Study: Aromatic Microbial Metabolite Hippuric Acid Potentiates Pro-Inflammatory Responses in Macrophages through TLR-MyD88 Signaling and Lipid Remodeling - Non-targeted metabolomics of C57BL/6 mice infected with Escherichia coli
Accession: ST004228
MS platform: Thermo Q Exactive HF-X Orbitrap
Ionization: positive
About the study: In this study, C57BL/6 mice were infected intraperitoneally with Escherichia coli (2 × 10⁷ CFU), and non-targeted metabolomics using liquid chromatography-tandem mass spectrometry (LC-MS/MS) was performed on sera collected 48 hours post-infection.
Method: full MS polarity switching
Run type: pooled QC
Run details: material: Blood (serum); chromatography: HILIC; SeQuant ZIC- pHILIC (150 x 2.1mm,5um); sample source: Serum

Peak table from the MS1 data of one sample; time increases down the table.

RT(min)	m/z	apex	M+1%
1.93	560.3358	9.5e5	-
1.93	86.0965	9.4e5	-
1.93	240.2327	6.6e5	-
1.93	177.1125	5.7e5	-
1.93	186.1129	5.4e5	-
1.93	327.0086	5.4e5	-
1.93	221.1541	4.1e5	-
1.93	199.0969	3.9e5	-
1.93	415.2121	3.8e5	-
1.95	355.2636	5.7e6	-
1.95	512.3359	5.0e6	-
1.95	373.2742	3.1e6	-
1.95	344.2801	2.2e6	-
1.95	342.2644	2.1e6	-
1.95	414.3221	1.9e6	-
1.95	133.0863	1.4e6	-
1.95	200.1456	1.3e6	-
1.95	185.1289	9.8e5	-
1.95	188.1286	6.6e5	-
1.95	329.0056	6.4e5	-
1.95	349.2380	6.3e5	-
1.95	138.0917	5.8e5	-
1.95	166.0867	5.2e5	-
1.95	356.2800	4.7e5	-
1.95	229.1439	4.4e5	-
1.95	253.1438	4.3e5	-
1.97	91.0545	3.9e6	-
1.97	266.1521	3.3e6	-
1.97	180.0659	2.9e6	-
1.97	115.0869	2.3e6	-
1.97	158.0816	2.2e6	-
1.97	172.0972	2.0e6	-
1.97	105.0338	1.9e6	-
1.97	160.0972	1.7e6	-
1.97	89.0599	1.7e6	-
1.97	222.0531	1.5e6	-
1.97	124.0862	1.2e6	-
1.97	148.0430	1.2e6	-
1.97	144.0659	1.0e6	-
1.97	184.1700	9.9e5	-
1.97	143.0820	9.0e5	-
1.97	152.0710	8.5e5	-
1.97	224.0380	8.3e5	-
1.97	251.1030	7.2e5	-
1.97	185.1176	7.0e5	-
1.97	216.1235	6.9e5	-
1.97	293.1914	6.3e5	-
1.97	163.0758	5.7e5	-
1.97	193.1228	4.7e5	-
1.97	156.1023	4.6e5	-
1.97	157.0864	4.1e5	-
1.97	226.1079	3.6e5	-
1.97	574.3183	3.1e5	-
1.97	121.0651	3.1e5	-
1.99	212.0886	8.2e5	-
1.99	127.0757	4.9e5	-
1.99	246.1341	3.7e5	-
1.99	95.0494	3.6e5	-
1.99	225.1490	3.1e5	-
2.01	239.1065	4.9e5	-
2.01	222.1129	4.8e5	-
2.01	147.0808	4.7e5	-
2.01	85.0763	3.9e5	-
2.01	130.0502	3.3e5	-
2.03	59.0607	2.3e6	-
2.03	53.0231	1.3e6	-
2.03	53.0235	1.0e6	-
2.03	213.0952	9.5e5	-
2.03	213.0926	4.8e5	-
2.03	125.1076	4.3e5	-
2.03	168.0693	4.0e5	-
2.03	102.1280	3.4e5	-
2.03	155.1295	2.9e5	-
2.04	88.0759	4.0e6	-
2.04	122.0815	1.8e6	-
2.04	315.1588	1.0e6	-
2.04	326.3785	5.2e5	-
2.04	74.0602	3.8e5	-
2.04	236.1133	3.4e5	-
2.04	253.1803	3.1e5	-
2.04	102.0665	2.9e5	-
2.04	237.1854	2.8e5	-
2.06	224.1286	3.1e6	16
2.06	234.0775	1.8e6	-
2.06	105.0701	4.0e5	-
2.06	95.0606	3.5e5	-
2.06	75.0555	3.3e5	-
2.06	250.0515	2.7e5	-
2.08	112.0872	6.5e5	-
2.08	126.0553	4.4e5	-
2.08	161.0965	4.1e5	-
2.08	111.0668	3.6e5	-
2.08	58.0654	3.3e5	-
2.08	101.0712	2.7e5	-
2.10	61.0400	1.6e6	-
2.10	212.1004	8.1e5	-
2.14	118.0865	6.2e6	-
2.14	294.8615	6.1e5	-
2.16	280.1629	5.3e5	-
2.18	220.1102	3.3e5	-
2.21	253.1551	8.9e5	-
2.21	135.1171	3.4e5	-
2.21	425.7753	3.0e5	-
2.21	195.1021	2.7e5	-
2.21	211.0970	2.7e5	-
2.23	389.2544	2.6e5	-
2.27	141.1138	4.0e6	-
2.27	184.0609	3.5e5	-
2.29	355.2848	3.4e5	-
2.31	295.1959	2.9e5	-
2.36	202.1806	5.2e6	-
2.36	496.3115	4.0e5	-
2.38	445.1208	4.7e5	-
2.38	256.1313	4.4e5	-
2.40	174.1493	3.7e6	-
2.40	114.0665	4.8e5	-
2.40	79.3848	2.7e5	-
2.44	330.1704	3.2e5	-
2.44	599.3912	3.1e5	-
2.44	497.3650	3.0e5	-
2.44	585.3180	3.0e5	-
2.46	496.3681	4.3e5	-
2.46	357.0498	3.2e5	-
2.46	209.1542	2.9e5	-
2.46	382.2060	2.9e5	-
2.47	215.1283	3.1e5	-
2.49	168.1234	6.8e6	-
2.49	496.2748	3.1e5	-
2.51	663.4547	3.5e5	-
2.51	351.2439	3.0e5	-
2.53	520.3624	6.7e5	-
2.53	425.7755	2.7e5	-
2.53	387.1808	2.6e5	-
2.55	333.2066	3.7e5	-
2.57	104.1072	3.9e6	-
2.57	247.2102	9.0e5	-
2.57	520.3640	7.2e5	-
2.57	105.0702	4.4e5	-
2.57	242.1756	3.6e5	-
2.57	531.3109	3.3e5	-
2.57	244.1912	3.0e5	-
2.60	172.1336	1.9e6	-
2.60	384.7727	6.7e5	64
2.60	441.3331	4.8e5	-
2.60	373.0988	4.0e5	-
2.60	295.1961	3.5e5	-
2.60	265.1964	3.5e5	-
2.60	111.0555	3.1e5	-
2.60	406.1390	2.8e5	-
2.62	221.1703	4.5e6	28
2.62	272.1861	2.7e6	-
2.62	419.7754	4.5e5	-
2.62	186.1493	3.1e5	-
2.62	243.1021	3.0e5	-
2.64	246.2069	6.2e6	-
2.64	192.0693	5.2e5	-
2.64	218.1109	3.7e5	-
2.66	107.0706	6.1e5	-
2.66	498.8044	3.5e5	-
2.66	428.3743	2.9e5	-
2.68	534.3299	9.2e5	-
2.68	481.2822	8.8e5	-
2.68	480.3094	8.4e5	-
2.68	248.2225	7.5e5	-
2.68	180.1599	4.0e5	-
2.68	362.7596	3.8e5	-
2.68	173.1370	3.0e5	-
2.68	173.1653	2.8e5	-
2.70	104.1073	5.2e6	-
2.70	149.1176	2.6e6	-
2.70	166.1442	1.4e6	-
2.70	498.2892	1.0e6	36
2.70	133.0863	8.7e5	-
2.70	175.0871	6.9e5	-
2.70	86.0967	6.1e5	-
2.70	496.3046	3.4e5	-
2.70	509.3445	2.8e5	-
2.72	57.8150	3.1e6	-
2.72	527.2971	1.0e6	-
2.72	550.3878	8.6e5	33
2.72	522.3794	3.7e5	-
2.72	138.0917	3.6e5	-
2.73	239.1395	6.2e6	-
2.73	462.2681	1.9e6	-
2.73	256.1759	1.7e6	-
2.73	89.0600	1.5e6	-
2.73	124.0873	4.5e5	-
2.73	59.0495	3.0e5	-
2.75	212.1497	2.9e6	9
2.75	482.3250	2.5e6	29
2.75	124.0850	2.0e6	-
2.75	523.3502	1.0e6	-
2.75	546.3470	1.0e6	-
2.75	60.4812	9.0e5	-
2.75	570.3573	8.8e5	50
2.75	122.0967	7.8e5	-
2.75	424.3428	7.7e5	-
2.75	60.4817	6.7e5	-
2.75	343.2962	4.8e5	-
2.75	400.2449	3.4e5	-
